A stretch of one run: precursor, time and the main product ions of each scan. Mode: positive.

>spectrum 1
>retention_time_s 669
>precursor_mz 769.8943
#;m/z;intensità
1;99.089;28
2;408.274;32
3;453.300;42
4;489.855;28
5;504.350;29
6;562.387;35
7;563.405;33
8;598.427;29
9;687.190;28
10;720.856;123
11;721.192;267
12;721.532;145
13;721.858;51
14;722.195;34
15;737.541;27
16;750.554;43
17;750.878;40
18;769.895;999
$$$$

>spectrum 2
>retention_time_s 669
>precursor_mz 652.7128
#;m/z;intensità
1;144.087;53
2;371.252;71
3;389.243;50
4;445.311;54
5;469.970;52
6;477.330;57
7;489.343;51
8;489.833;54
9;490.317;51
10;496.840;52
11;511.346;72
12;532.379;65
13;584.410;75
14;593.478;54
15;629.144;58
16;643.770;54
17;649.203;55
18;652.713;999
$$$$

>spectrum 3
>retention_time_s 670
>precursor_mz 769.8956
#;m/z;intensità
1;359.238;21
2;417.295;20
3;446.319;22
4;460.819;24
5;511.364;21
6;525.376;22
7;569.413;26
8;621.443;22
9;706.175;30
10;706.512;32
11;720.858;90
12;721.196;147
13;721.527;124
14;721.864;61
15;722.200;45
16;722.259;21
17;750.537;26
18;769.895;999
$$$$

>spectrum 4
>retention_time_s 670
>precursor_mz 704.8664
#;m/z;intensità
1;215.152;498
2;313.219;410
3;380.265;399
4;389.268;663
5;409.288;488
6;438.314;441
7;438.812;540
8;447.315;718
9;467.331;983
10;467.836;475
11;496.355;882
12;525.375;506
13;554.399;459
14;563.404;603
15;621.453;580
16;679.497;886
17;701.843;999
18;702.514;535
$$$$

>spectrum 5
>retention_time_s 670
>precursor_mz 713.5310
#;m/z;intensità
1;175.142;382
2;179.126;519
3;186.132;488
4;373.257;401
5;380.266;471
6;409.288;513
7;431.300;748
8;438.309;508
9;438.810;530
10;447.314;440
11;460.323;648
12;467.334;473
13;489.341;589
14;525.882;412
15;547.890;384
16;711.004;539
17;711.254;488
18;711.503;999
$$$$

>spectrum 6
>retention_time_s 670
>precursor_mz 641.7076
#;m/z;intensità
1;133.992;118
2;175.810;104
3;179.131;108
4;215.175;111
5;327.241;115
6;336.213;111
7;344.218;110
8;386.274;133
9;388.261;104
10;392.255;106
11;395.276;106
12;421.949;106
13;475.327;127
14;510.332;107
15;563.381;144
16;577.395;155
17;607.438;114
18;641.703;999
$$$$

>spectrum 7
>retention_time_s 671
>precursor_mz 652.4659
#;m/z;intensità
1;133.091;147
2;177.028;124
3;177.125;137
4;226.964;84
5;331.241;82
6;381.188;84
7;393.272;111
8;395.280;104
9;395.791;84
10;418.277;161
11;431.294;172
12;495.298;89
13;518.360;84
14;562.874;88
15;563.884;117
16;621.441;119
17;649.461;89
18;652.463;999
$$$$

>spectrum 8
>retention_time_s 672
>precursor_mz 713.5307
#;m/z;intensità
1;186.132;713
2;342.234;438
3;351.242;561
4;373.254;522
5;375.256;573
6;389.272;547
7;402.275;619
8;431.302;999
9;438.816;558
10;447.312;757
11;460.319;467
12;467.326;609
13;496.853;495
14;525.377;862
15;711.003;473
16;711.250;425
17;711.509;604
18;711.758;497
$$$$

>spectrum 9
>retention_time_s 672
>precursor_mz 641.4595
#;m/z;intensità
1;187.094;98
2;191.159;101
3;255.073;142
4;284.197;98
5;327.247;148
6;363.913;104
7;373.259;221
8;415.964;114
9;439.204;100
10;463.307;114
11;463.983;123
12;468.321;146
13;515.153;107
14;520.364;112
15;548.889;100
16;609.476;101
17;615.380;100
18;641.455;999
$$$$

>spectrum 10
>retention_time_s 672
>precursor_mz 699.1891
#;m/z;intensità
1;115.083;315
2;117.097;388
3;186.134;359
4;351.243;602
5;371.260;320
6;380.264;300
7;389.267;597
8;409.288;743
9;409.786;557
10;438.309;999
11;447.313;552
12;467.332;404
13;467.833;425
14;496.356;507
15;496.851;332
16;505.363;278
17;525.377;405
18;554.398;345
$$$$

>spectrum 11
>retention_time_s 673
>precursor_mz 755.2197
#;m/z;intensità
1;117.100;26
2;453.808;34
3;467.331;28
4;482.334;31
5;482.849;33
6;505.361;35
7;511.359;61
8;540.378;37
9;701.831;32
10;706.180;256
11;706.519;265
12;706.852;228
13;707.188;105
14;707.528;110
15;713.863;31
16;735.533;39
17;735.872;59
18;755.219;999
$$$$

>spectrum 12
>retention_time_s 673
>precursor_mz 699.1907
#;m/z;intensità
1;117.096;645
2;175.142;361
3;186.135;360
4;313.217;361
5;351.244;346
6;380.265;692
7;389.270;558
8;409.287;999
9;409.790;470
10;438.310;879
11;438.811;447
12;447.317;515
13;467.332;661
14;467.834;513
15;496.357;487
16;496.857;448
17;525.373;576
18;554.396;728
$$$$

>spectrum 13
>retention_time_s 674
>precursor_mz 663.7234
#;m/z;intensità
1;241.106;101
2;389.269;143
3;400.285;101
4;438.309;175
5;438.813;134
6;461.802;105
7;475.314;101
8;494.178;101
9;496.352;109
10;513.368;145
11;531.713;102
12;533.870;102
13;568.061;105
14;584.929;103
15;632.497;119
16;641.483;109
17;642.138;105
18;663.719;999
$$$$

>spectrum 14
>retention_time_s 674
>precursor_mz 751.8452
#;m/z;intensità
1;175.144;54
2;380.257;43
3;395.278;43
4;409.285;100
5;419.286;60
6;424.794;56
7;438.309;52
8;453.318;75
9;467.333;44
10;477.330;44
11;593.414;52
12;621.448;43
13;706.186;658
14;706.516;999
15;706.853;626
16;707.185;413
17;707.524;179
18;750.212;89
$$$$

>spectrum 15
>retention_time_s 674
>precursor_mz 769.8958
#;m/z;intensità
1;388.263;23
2;409.288;21
3;409.788;20
4;438.314;21
5;438.806;25
6;446.810;21
7;467.331;22
8;489.349;20
9;504.360;23
10;505.365;18
11;533.375;17
12;706.176;29
13;720.861;37
14;721.194;52
15;721.529;58
16;721.863;20
17;722.199;19
18;769.896;999
$$$$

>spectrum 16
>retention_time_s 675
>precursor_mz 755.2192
#;m/z;intensità
1;429.304;25
2;438.306;25
3;453.312;25
4;482.340;22
5;540.375;42
6;598.426;31
7;621.461;25
8;679.484;21
9;706.180;131
10;706.374;22
11;706.522;248
12;706.856;181
13;707.191;69
14;707.522;43
15;707.636;22
16;735.521;24
17;753.560;23
18;755.219;999
$$$$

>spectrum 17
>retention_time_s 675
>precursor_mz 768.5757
#;m/z;intensità
1;99.082;142
2;233.184;180
3;257.842;165
4;371.256;143
5;380.764;185
6;409.291;157
7;446.305;199
8;463.307;151
9;467.331;154
10;504.359;189
11;533.367;158
12;562.900;158
13;700.021;147
14;720.855;978
15;721.197;999
16;721.530;515
17;721.869;285
18;722.202;233
$$$$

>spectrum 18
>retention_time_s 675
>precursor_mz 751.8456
#;m/z;intensità
1;172.115;69
2;396.273;69
3;424.291;71
4;438.305;60
5;453.314;61
6;467.331;96
7;467.842;74
8;554.903;61
9;569.900;62
10;570.422;58
11;706.060;73
12;706.184;815
13;706.519;999
14;706.850;751
15;707.185;387
16;707.524;114
17;708.180;70
18;750.215;118
$$$$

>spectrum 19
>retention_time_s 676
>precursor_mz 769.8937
#;m/z;intensità
1;175.141;16
2;380.263;18
3;389.270;16
4;409.286;15
5;438.309;15
6;475.830;23
7;496.853;17
8;562.898;15
9;706.180;27
10;706.513;16
11;706.851;25
12;720.854;25
13;721.196;35
14;721.529;42
15;721.854;26
16;722.184;26
17;737.547;15
18;769.895;999
$$$$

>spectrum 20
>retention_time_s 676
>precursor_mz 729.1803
#;m/z;intensità
1;381.323;36
2;705.488;41
3;706.098;52
4;706.181;733
5;706.374;59
6;706.517;999
7;706.848;783
8;707.189;404
9;707.264;45
10;707.519;205
11;707.721;43
12;707.858;57
13;708.208;59
14;725.532;91
15;725.863;93
16;726.197;102
17;726.538;57
18;727.522;47
$$$$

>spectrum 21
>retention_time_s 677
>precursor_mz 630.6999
#;m/z;intensità
1;151.093;168
2;158.975;315
3;159.046;144
4;163.002;178
5;406.942;116
6;427.186;166
7;458.330;132
8;460.316;116
9;496.369;128
10;497.372;121
11;539.871;123
12;542.354;127
13;590.412;130
14;605.443;135
15;623.885;137
16;624.774;116
17;628.773;125
18;630.703;999
$$$$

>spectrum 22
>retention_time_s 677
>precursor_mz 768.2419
#;m/z;intensità
1;117.095;270
2;147.110;236
3;380.259;222
4;405.267;241
5;409.285;268
6;417.286;217
7;424.791;225
8;438.304;255
9;489.338;230
10;591.417;226
11;695.494;355
12;706.535;233
13;720.856;999
14;721.196;904
15;721.531;750
16;721.860;358
17;753.535;223
18;764.872;244
$$$$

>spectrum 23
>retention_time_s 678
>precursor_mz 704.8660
#;m/z;intensità
1;331.225;460
2;380.267;445
3;389.269;591
4;409.286;763
5;409.788;466
6;438.311;947
7;438.810;476
8;447.315;849
9;448.319;407
10;467.332;999
11;467.837;538
12;496.356;846
13;496.855;439
14;505.360;577
15;525.379;484
16;563.403;594
17;621.451;519
18;679.494;675
$$$$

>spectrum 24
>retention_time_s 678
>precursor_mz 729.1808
#;m/z;intensità
1;496.337;40
2;705.451;46
3;706.033;36
4;706.185;905
5;706.271;34
6;706.517;999
7;706.851;573
8;707.031;38
9;707.184;269
10;707.522;110
11;707.850;59
12;721.126;33
13;725.535;117
14;725.864;132
15;726.208;130
16;726.531;61
17;726.862;37
18;727.516;50
$$$$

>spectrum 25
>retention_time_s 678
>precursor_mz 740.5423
#;m/z;intensità
1;179.128;32
2;186.130;42
3;351.240;36
4;439.325;32
5;447.318;32
6;460.322;55
7;467.833;48
8;496.351;56
9;517.864;36
10;576.407;34
11;665.475;32
12;706.516;45
13;720.856;90
14;721.196;43
15;721.533;36
16;737.538;51
17;737.783;32
18;740.543;999
$$$$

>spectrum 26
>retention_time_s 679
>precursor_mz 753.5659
#;m/z;intensità
1;186.135;136
2;337.230;70
3;380.271;82
4;409.291;119
5;419.282;86
6;424.292;99
7;447.322;99
8;453.317;126
9;482.343;116
10;496.356;74
11;706.184;999
12;706.520;969
13;706.690;81
14;706.851;630
15;707.189;239
16;707.523;74
17;709.498;89
18;737.545;86
$$$$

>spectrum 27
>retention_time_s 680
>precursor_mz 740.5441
#;m/z;intensità
1;351.247;26
2;380.260;55
3;402.771;24
4;409.292;24
5;447.314;26
6;467.326;39
7;489.850;28
8;496.354;25
9;546.377;28
10;547.406;25
11;554.386;26
12;563.409;28
13;720.859;62
14;721.197;30
15;721.531;26
16;737.031;25
17;737.536;25
18;740.543;999
$$$$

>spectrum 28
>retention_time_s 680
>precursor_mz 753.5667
#;m/z;intensità
1;313.224;103
2;351.244;100
3;380.263;101
4;389.271;96
5;409.286;81
6;409.789;95
7;424.293;130
8;453.320;128
9;482.336;109
10;496.354;185
11;511.363;125
12;706.183;957
13;706.518;999
14;706.855;664
15;707.186;234
16;707.514;141
17;707.854;100
18;709.504;135
$$$$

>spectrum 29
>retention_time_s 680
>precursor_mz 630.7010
#;m/z;intensità
1;117.097;153
2;158.974;90
3;208.153;95
4;221.009;106
5;227.763;108
6;328.880;96
7;329.258;113
8;332.908;91
9;367.741;103
10;380.273;113
11;429.307;88
12;467.837;113
13;496.344;93
14;496.864;86
15;526.868;90
16;628.788;89
17;629.112;129
18;630.706;999
$$$$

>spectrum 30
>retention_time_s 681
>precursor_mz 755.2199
#;m/z;intensità
1;380.264;14
2;409.287;19
3;424.295;21
4;438.310;25
5;438.809;14
6;453.315;22
7;482.342;12
8;491.342;11
9;511.356;15
10;598.930;12
11;679.494;13
12;706.179;40
13;706.519;45
14;706.851;69
15;707.188;29
16;707.521;17
17;737.542;12
18;755.219;999
$$$$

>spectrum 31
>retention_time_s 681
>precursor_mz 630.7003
#;m/z;intensità
1;158.098;128
2;173.108;107
3;186.141;106
4;332.230;97
5;338.221;112
6;389.268;100
7;391.945;113
8;403.270;118
9;409.296;104
10;438.791;97
11;461.311;106
12;519.335;100
13;538.380;98
14;548.390;106
15;570.919;106
16;608.279;118
17;628.427;98
18;630.704;999
$$$$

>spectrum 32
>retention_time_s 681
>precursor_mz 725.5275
#;m/z;intensità
1;117.096;56
2;409.285;50
3;438.308;85
4;465.320;55
5;525.368;48
6;689.012;53
7;689.244;49
8;706.182;518
9;706.518;564
10;706.851;255
11;707.187;76
12;707.518;77
13;721.860;156
14;722.196;53
15;722.267;56
16;722.520;56
17;723.216;48
18;725.532;999
$$$$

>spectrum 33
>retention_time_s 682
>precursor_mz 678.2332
#;m/z;intensità
1;330.225;82
2;342.240;89
3;373.249;79
4;387.262;127
5;391.937;71
6;424.287;101
7;489.363;120
8;491.313;71
9;497.336;91
10;505.855;71
11;509.026;75
12;533.383;90
13;609.417;71
14;627.292;76
15;638.450;90
16;645.204;73
17;674.993;88
18;678.234;999
$$$$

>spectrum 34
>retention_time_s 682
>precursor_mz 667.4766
#;m/z;intensità
1;161.910;88
2;226.959;79
3;330.218;80
4;335.230;81
5;347.233;113
6;403.256;81
7;409.291;109
8;445.979;80
9;453.819;121
10;496.346;133
11;498.687;81
12;504.348;102
13;505.337;101
14;540.372;103
15;569.404;120
16;630.967;88
17;652.049;97
18;667.474;999
$$$$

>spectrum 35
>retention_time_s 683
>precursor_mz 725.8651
#;m/z;intensità
1;351.238;42
2;380.775;27
3;389.273;26
4;409.300;28
5;438.307;39
6;467.328;37
7;496.349;54
8;525.388;25
9;554.390;31
10;583.419;25
11;622.472;24
12;680.487;34
13;706.180;190
14;706.516;187
15;706.849;134
16;707.186;43
17;707.517;31
18;725.865;999
$$$$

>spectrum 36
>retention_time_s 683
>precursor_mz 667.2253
#;m/z;intensità
1;117.096;86
2;158.974;74
3;226.957;99
4;357.909;69
5;363.217;78
6;378.262;66
7;403.260;82
8;419.278;69
9;467.833;89
10;475.326;65
11;475.825;65
12;522.979;76
13;563.346;65
14;566.758;69
15;569.424;72
16;577.896;80
17;663.981;83
18;667.225;999
$$$$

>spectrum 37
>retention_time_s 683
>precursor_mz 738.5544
#;m/z;intensità
1;117.095;635
2;175.142;481
3;186.135;548
4;373.253;424
5;409.288;566
6;431.300;653
7;433.301;545
8;438.805;518
9;460.326;999
10;489.346;586
11;496.852;474
12;518.368;543
13;547.395;648
14;563.404;545
15;665.479;500
16;735.865;538
17;736.767;898
18;737.017;610
$$$$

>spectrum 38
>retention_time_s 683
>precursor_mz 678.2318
#;m/z;intensità
1;117.093;93
2;374.256;78
3;409.783;118
4;424.296;75
5;438.314;87
6;443.172;72
7;467.330;74
8;470.325;73
9;518.371;176
10;548.396;104
11;556.389;112
12;628.434;88
13;636.938;72
14;650.531;102
15;667.233;84
16;674.392;74
17;676.174;72
18;678.234;999
$$$$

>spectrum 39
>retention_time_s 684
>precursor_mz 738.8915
#;m/z;intensità
1;117.096;558
2;233.182;481
3;375.255;454
4;402.281;980
5;409.292;706
6;431.303;468
7;438.309;654
8;460.323;999
9;467.336;731
10;489.346;742
11;496.355;502
12;518.370;481
13;679.491;495
14;723.522;470
15;735.876;479
16;736.521;608
17;736.774;847
18;737.030;529
$$$$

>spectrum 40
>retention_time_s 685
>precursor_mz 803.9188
#;m/z;intensità
1;117.093;29
2;186.133;32
3;409.287;34
4;468.327;30
5;482.339;37
6;504.355;29
7;525.375;39
8;526.388;31
9;613.861;29
10;706.506;33
11;740.202;29
12;754.883;73
13;755.223;107
14;755.568;69
15;755.881;69
16;756.218;51
17;800.900;33
18;803.920;999
$$$$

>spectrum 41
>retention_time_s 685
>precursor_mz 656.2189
#;m/z;intensità
1;77.051;99
2;117.095;103
3;137.122;110
4;380.261;153
5;395.270;96
6;409.940;87
7;440.968;87
8;444.318;92
9;446.319;98
10;455.195;89
11;461.322;110
12;508.353;87
13;578.403;90
14;602.609;88
15;643.679;99
16;652.740;93
17;653.464;102
18;656.219;999
$$$$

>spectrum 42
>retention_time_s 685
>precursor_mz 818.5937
#;m/z;intensità
1;175.009;71
2;313.212;67
3;377.245;74
4;403.271;79
5;505.356;56
6;545.391;59
7;664.981;69
8;679.494;62
9;706.519;67
10;706.852;65
11;725.527;75
12;725.843;91
13;740.541;137
14;770.563;62
15;774.236;66
16;774.893;56
17;795.594;91
18;818.596;999
$$$$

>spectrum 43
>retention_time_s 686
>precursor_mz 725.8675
#;m/z;intensità
1;117.095;25
2;380.267;28
3;389.271;21
4;409.285;34
5;409.787;19
6;438.306;30
7;438.808;17
8;447.315;19
9;467.334;16
10;496.352;24
11;496.855;26
12;505.363;33
13;554.391;23
14;621.450;17
15;706.184;30
16;706.520;36
17;706.856;21
18;725.868;999
$$$$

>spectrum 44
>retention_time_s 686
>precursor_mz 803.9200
#;m/z;intensità
1;117.096;38
2;186.138;38
3;438.304;35
4;449.313;31
5;467.329;52
6;475.838;33
7;497.351;31
8;627.462;35
9;642.470;48
10;642.956;37
11;706.515;32
12;740.202;34
13;740.533;49
14;740.862;34
15;754.882;71
16;755.215;85
17;755.887;90
18;803.921;999
$$$$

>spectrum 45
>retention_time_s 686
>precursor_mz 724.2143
#;m/z;intensità
1;175.144;579
2;186.134;678
3;409.288;662
4;409.789;564
5;438.307;836
6;447.316;999
7;467.331;836
8;467.835;736
9;496.353;724
10;496.859;664
11;505.359;641
12;525.880;584
13;563.401;845
14;621.446;690
15;680.498;639
16;721.195;880
17;721.533;571
18;722.189;584
$$$$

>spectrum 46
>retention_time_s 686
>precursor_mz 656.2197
#;m/z;intensità
1;99.086;44
2;138.075;47
3;177.115;46
4;274.699;54
5;315.199;51
6;336.220;51
7;438.314;45
8;445.314;45
9;446.308;52
10;541.397;52
11;547.116;44
12;583.910;49
13;589.930;46
14;599.427;44
15;605.439;65
16;611.431;43
17;649.687;44
18;656.217;999
$$$$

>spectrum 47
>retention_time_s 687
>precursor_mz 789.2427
#;m/z;intensità
1;429.306;32
2;437.805;35
3;438.811;35
4;489.357;40
5;505.336;35
6;533.385;43
7;562.410;32
8;725.863;46
9;740.207;141
10;740.547;216
11;740.880;247
12;741.210;140
13;741.536;102
14;764.472;32
15;769.885;39
16;784.544;34
17;785.029;30
18;789.243;999
$$$$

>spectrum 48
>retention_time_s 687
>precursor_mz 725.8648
#;m/z;intensità
1;175.143;13
2;186.134;15
3;371.262;13
4;380.264;23
5;389.272;19
6;409.289;16
7;438.311;35
8;438.808;16
9;447.315;24
10;467.331;14
11;496.356;24
12;505.358;20
13;525.377;17
14;525.882;13
15;679.491;13
16;706.177;14
17;706.520;16
18;725.866;999
$$$$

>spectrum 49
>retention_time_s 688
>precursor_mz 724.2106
#;m/z;intensità
1;117.098;397
2;380.263;629
3;389.268;509
4;409.288;619
5;409.787;413
6;438.310;861
7;438.814;390
8;447.314;999
9;467.329;460
10;496.352;426
11;496.857;584
12;505.359;350
13;525.373;470
14;554.397;517
15;563.401;579
16;622.450;374
17;679.494;433
18;721.859;326
$$$$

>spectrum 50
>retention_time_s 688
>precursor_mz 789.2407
#;m/z;intensità
1;380.260;36
2;388.252;36
3;402.273;28
4;409.311;27
5;438.301;33
6;496.852;33
7;504.353;29
8;583.924;39
9;663.989;27
10;725.531;60
11;725.859;40
12;739.866;30
13;740.214;88
14;740.542;119
15;740.872;85
16;741.212;87
17;741.541;52
18;789.242;999
$$$$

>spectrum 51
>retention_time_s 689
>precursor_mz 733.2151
#;m/z;intensità
1;302.234;528
2;380.265;633
3;402.281;819
4;408.769;483
5;409.281;951
6;431.299;999
7;438.312;522
8;447.311;507
9;460.826;624
10;467.333;909
11;489.348;507
12;491.338;528
13;496.361;846
14;518.364;543
15;547.391;555
16;730.845;531
17;731.191;558
18;731.526;669
$$$$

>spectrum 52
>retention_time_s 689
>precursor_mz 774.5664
#;m/z;intensità
1;157.117;46
2;186.134;51
3;369.250;46
4;380.263;56
5;395.266;60
6;510.344;57
7;511.354;47
8;725.530;306
9;725.655;44
10;725.739;45
11;725.869;456
12;726.203;503
13;726.532;182
14;726.633;52
15;726.863;262
16;726.958;48
17;770.560;47
18;774.566;999
$$$$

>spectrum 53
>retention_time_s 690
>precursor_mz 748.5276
#;m/z;intensità
1;343.233;60
2;452.327;57
3;517.370;54
4;706.171;63
5;714.507;62
6;725.529;956
7;725.643;79
8;725.729;56
9;725.865;999
10;726.200;813
11;726.534;401
12;726.874;141
13;727.189;70
14;727.231;53
15;730.455;56
16;744.870;93
17;745.546;52
18;746.529;69
$$$$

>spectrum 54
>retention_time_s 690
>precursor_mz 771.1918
#;m/z;intensità
1;424.788;93
2;438.307;74
3;467.340;87
4;467.834;69
5;511.366;64
6;569.418;83
7;612.441;61
8;685.991;62
9;706.167;69
10;725.531;673
11;725.865;999
12;725.980;63
13;726.200;779
14;726.429;66
15;726.529;317
16;726.865;164
17;741.548;62
18;769.550;101
$$$$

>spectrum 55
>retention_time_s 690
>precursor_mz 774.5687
#;m/z;intensità
1;205.155;43
2;389.268;36
3;395.268;47
4;424.808;55
5;438.311;44
6;453.305;45
7;453.835;43
8;467.340;36
9;593.419;41
10;725.534;368
11;725.868;493
12;726.206;353
13;726.534;169
14;726.865;74
15;727.205;60
16;755.222;38
17;767.550;41
18;774.568;999
$$$$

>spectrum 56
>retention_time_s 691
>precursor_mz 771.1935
#;m/z;intensità
1;157.126;50
2;175.145;54
3;409.293;94
4;424.289;70
5;453.315;68
6;453.829;60
7;647.966;59
8;725.533;671
9;725.869;999
10;725.963;58
11;726.205;620
12;726.308;62
13;726.540;313
14;726.881;137
15;727.198;91
16;737.541;60
17;740.549;89
18;769.559;53
$$$$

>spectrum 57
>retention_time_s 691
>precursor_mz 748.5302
#;m/z;intensità
1;79.058;37
2;395.777;52
3;409.792;42
4;706.180;67
5;706.858;59
6;715.268;45
7;721.681;40
8;725.537;601
9;725.623;40
10;725.868;999
11;726.203;496
12;726.536;286
13;726.876;186
14;727.215;77
15;727.538;58
16;744.887;60
17;745.222;49
18;745.535;101
$$$$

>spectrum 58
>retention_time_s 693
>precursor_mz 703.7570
#;m/z;intensità
1;117.097;190
2;175.053;200
3;266.152;173
4;294.996;173
5;380.270;190
6;389.329;173
7;447.321;173
8;467.325;294
9;468.347;190
10;494.998;190
11;496.350;176
12;564.400;178
13;581.777;183
14;670.498;200
15;682.383;198
16;689.253;307
17;700.743;186
18;703.755;999
$$$$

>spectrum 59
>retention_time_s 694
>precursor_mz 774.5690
#;m/z;intensità
1;99.087;30
2;351.239;18
3;400.278;19
4;409.285;22
5;419.299;18
6;431.307;21
7;438.316;26
8;482.345;21
9;525.381;22
10;651.455;19
11;725.533;135
12;725.869;223
13;726.203;215
14;726.537;97
15;726.873;52
16;727.206;26
17;754.891;19
18;774.570;999
$$$$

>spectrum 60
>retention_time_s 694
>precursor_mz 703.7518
#;m/z;intensità
1;103.081;126
2;158.973;141
3;187.130;133
4;388.266;179
5;389.262;172
6;417.274;135
7;429.304;163
8;453.315;185
9;487.344;221
10;496.354;170
11;540.880;155
12;547.419;141
13;570.400;136
14;577.420;185
15;606.433;180
16;627.441;155
17;702.182;157
18;703.754;999
$$$$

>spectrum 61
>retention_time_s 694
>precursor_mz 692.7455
#;m/z;intensità
1;99.084;194
2;308.714;117
3;325.213;139
4;355.211;127
5;381.251;130
6;438.792;127
7;469.667;119
8;520.352;130
9;644.968;124
10;653.152;146
11;655.705;139
12;656.704;134
13;677.680;159
14;677.969;132
15;678.487;120
16;689.252;199
17;689.489;125
18;692.750;999
$$$$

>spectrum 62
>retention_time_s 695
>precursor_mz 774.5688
#;m/z;intensità
1;157.113;17
2;395.269;17
3;409.289;22
4;438.304;25
5;467.837;25
6;482.334;16
7;482.836;23
8;524.376;17
9;725.528;96
10;725.867;126
11;726.200;158
12;726.534;95
13;726.876;42
14;727.205;35
15;737.524;18
16;767.555;20
17;770.878;19
18;774.568;999
$$$$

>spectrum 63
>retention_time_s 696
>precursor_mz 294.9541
#;m/z;intensità
1;90.979;76
2;107.116;76
3;108.855;105
4;115.970;999
5;117.966;337
6;118.963;75
7;119.960;123
8;120.961;86
9;140.007;101
10;158.970;142
11;166.039;95
12;204.035;91
13;204.117;126
14;211.958;90
15;215.117;98
16;231.961;79
17;254.289;83
18;281.155;80
$$$$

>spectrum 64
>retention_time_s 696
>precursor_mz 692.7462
#;m/z;intensità
1;113.071;113
2;381.254;163
3;397.938;107
4;406.935;122
5;407.268;106
6;411.943;117
7;445.305;105
8;451.314;103
9;489.359;107
10;505.352;105
11;526.395;105
12;533.384;139
13;539.867;107
14;600.094;106
15;639.294;103
16;656.229;130
17;690.855;109
18;692.745;999
$$$$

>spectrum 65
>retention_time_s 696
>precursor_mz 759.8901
#;m/z;intensità
1;137.115;49
2;302.230;50
3;344.236;50
4;431.300;77
5;460.334;91
6;489.350;70
7;505.372;62
8;517.692;50
9;518.368;68
10;518.869;69
11;563.398;77
12;576.423;51
13;622.452;50
14;725.532;69
15;726.169;95
16;740.207;116
17;740.542;105
18;759.891;999
$$$$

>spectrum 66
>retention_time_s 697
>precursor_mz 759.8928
#;m/z;intensità
1;175.142;28
2;211.129;31
3;344.233;40
4;431.311;37
5;447.318;34
6;460.323;33
7;496.358;57
8;496.857;54
9;505.382;33
10;547.388;33
11;563.402;33
12;637.803;27
13;740.217;35
14;740.900;37
15;741.529;29
16;744.721;28
17;753.841;32
18;759.890;999
$$$$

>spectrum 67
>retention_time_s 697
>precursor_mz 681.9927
#;m/z;intensità
1;117.095;236
2;175.021;137
3;188.118;135
4;319.189;187
5;387.929;150
6;402.767;142
7;405.262;157
8;439.309;140
9;465.304;140
10;533.380;155
11;533.864;207
12;548.894;148
13;643.005;144
14;645.215;275
15;678.470;192
16;678.543;168
17;680.486;139
18;681.988;999
$$$$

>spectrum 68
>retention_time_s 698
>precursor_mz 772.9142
#;m/z;intensità
1;172.117;83
2;179.126;84
3;288.201;98
4;361.238;176
5;380.267;89
6;424.297;132
7;438.314;93
8;438.810;119
9;453.320;124
10;477.334;94
11;511.358;251
12;540.381;102
13;569.406;126
14;725.535;949
15;725.866;740
16;726.205;999
17;726.540;347
18;726.868;348
$$$$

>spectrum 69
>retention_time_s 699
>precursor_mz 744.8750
#;m/z;intensità
1;215.155;67
2;244.174;96
3;389.271;69
4;409.295;70
5;505.360;71
6;574.479;73
7;682.008;85
8;715.509;68
9;725.169;78
10;725.534;595
11;725.867;618
12;726.200;615
13;726.534;187
14;737.535;105
15;741.206;237
16;741.547;231
17;741.880;98
18;744.879;999
$$$$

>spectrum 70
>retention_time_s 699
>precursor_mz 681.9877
#;m/z;intensità
1;217.136;107
2;344.236;112
3;351.238;150
4;358.903;108
5;395.777;106
6;409.288;121
7;411.943;99
8;417.285;108
9;450.313;104
10;482.326;103
11;526.873;99
12;540.376;128
13;577.389;191
14;644.968;99
15;652.470;111
16;678.487;101
17;679.452;102
18;681.991;999
$$$$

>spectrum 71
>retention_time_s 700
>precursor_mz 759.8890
#;m/z;intensità
1;117.098;18
2;313.209;16
3;402.273;23
4;409.283;19
5;409.788;31
6;431.309;16
7;438.303;16
8;438.806;21
9;447.313;17
10;467.333;33
11;467.826;16
12;518.373;21
13;547.405;16
14;563.402;15
15;605.429;30
16;737.532;22
17;740.876;18
18;759.889;999
$$$$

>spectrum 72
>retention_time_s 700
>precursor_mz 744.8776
#;m/z;intensità
1;157.105;56
2;371.258;58
3;380.260;46
4;389.265;86
5;409.284;102
6;438.310;69
7;438.808;59
8;447.316;59
9;467.324;45
10;496.345;52
11;670.969;63
12;725.533;168
13;725.864;209
14;726.197;135
15;726.538;50
16;737.534;45
17;740.870;58
18;744.878;999
$$$$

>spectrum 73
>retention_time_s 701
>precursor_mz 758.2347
#;m/z;intensità
1;99.082;468
2;117.099;697
3;313.213;496
4;342.236;528
5;351.245;760
6;380.270;576
7;389.276;522
8;409.785;516
9;431.306;779
10;438.304;557
11;460.317;525
12;467.328;541
13;489.342;541
14;496.357;500
15;518.365;999
16;576.410;496
17;576.914;442
18;740.529;445
$$$$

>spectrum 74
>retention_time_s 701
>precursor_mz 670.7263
#;m/z;intensità
1;89.066;94
2;219.803;73
3;331.186;95
4;367.910;111
5;504.355;120
6;526.367;86
7;533.390;77
8;584.414;88
9;593.424;90
10;650.960;76
11;652.473;84
12;656.493;81
13;663.938;79
14;667.227;109
15;667.449;103
16;668.150;76
17;668.435;129
18;670.726;999
$$$$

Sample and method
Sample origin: Mus musculus
MS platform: maXis
Sample: material: feces; time: day after treatment: d8; treatment: 6SL in drinking water; treatment stage: Post-treatment; method: C18 reverse phase, positive ESI LC-MS/MS
MassIVE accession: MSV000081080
